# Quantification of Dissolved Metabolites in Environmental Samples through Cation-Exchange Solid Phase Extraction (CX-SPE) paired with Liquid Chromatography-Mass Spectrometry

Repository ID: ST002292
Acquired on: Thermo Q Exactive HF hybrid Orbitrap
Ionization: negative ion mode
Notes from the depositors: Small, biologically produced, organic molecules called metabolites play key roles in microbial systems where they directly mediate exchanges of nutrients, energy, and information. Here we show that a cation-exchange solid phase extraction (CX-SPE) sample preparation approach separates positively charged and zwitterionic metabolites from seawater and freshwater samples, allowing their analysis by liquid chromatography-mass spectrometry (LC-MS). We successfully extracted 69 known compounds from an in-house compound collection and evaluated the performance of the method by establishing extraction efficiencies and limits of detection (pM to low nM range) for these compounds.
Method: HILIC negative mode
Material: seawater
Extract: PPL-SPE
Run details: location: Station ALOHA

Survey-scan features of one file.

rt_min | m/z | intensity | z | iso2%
4.68 | 252.101 | 4.7e4 | - | -
4.68 | 61.010 | 4.1e4 | - | -
4.68 | 230.068 | 4.0e4 | - | -
4.68 | 117.091 | 4.0e4 | - | -
4.68 | 172.051 | 4.0e4 | - | -
4.68 | 159.030 | 3.9e4 | - | -
4.70 | 261.097 | 2.5e5 | - | -
4.70 | 300.871 | 1.9e5 | - | -
4.70 | 215.838 | 1.4e5 | - | -
4.70 | 211.912 | 5.6e4 | - | -
4.70 | 260.130 | 4.4e4 | - | -
4.70 | 148.113 | 4.3e4 | - | -
4.72 | 378.849 | 1.0e5 | - | -
4.72 | 61.998 | 7.0e4 | - | -
4.72 | 445.643 | 6.5e4 | - | -
4.72 | 312.871 | 5.5e4 | - | -
4.72 | 321.110 | 3.8e4 | - | -
4.73 | 380.715 | 1.5e5 | - | -
4.73 | 167.053 | 9.3e4 | - | -
4.73 | 212.132 | 5.8e4 | - | -
4.73 | 93.028 | 4.4e4 | - | -
4.73 | 218.105 | 4.2e4 | - | -
4.75 | 443.645 | 1.6e5 | - | -
4.75 | 378.146 | 5.2e4 | - | -
4.75 | 126.931 | 5.1e4 | - | -
4.75 | 211.062 | 5.0e4 | - | -
4.75 | 648.253 | 3.8e4 | - | -
4.76 | 349.875 | 1.1e5 | - | -
4.76 | 211.883 | 1.1e5 | - | -
4.76 | 215.010 | 7.9e4 | - | -
4.76 | 217.836 | 6.4e4 | - | -
4.78 | 137.071 | 5.1e4 | - | -
4.78 | 94.996 | 4.7e4 | - | -
4.79 | 224.804 | 1.2e5 | - | -
4.79 | 63.991 | 1.1e5 | - | -
4.79 | 185.154 | 3.9e4 | - | -
4.81 | 273.077 | 8.3e4 | - | -
4.81 | 61.027 | 6.5e4 | - | -
4.81 | 62.984 | 5.9e4 | - | -
4.81 | 212.018 | 5.9e4 | - | -
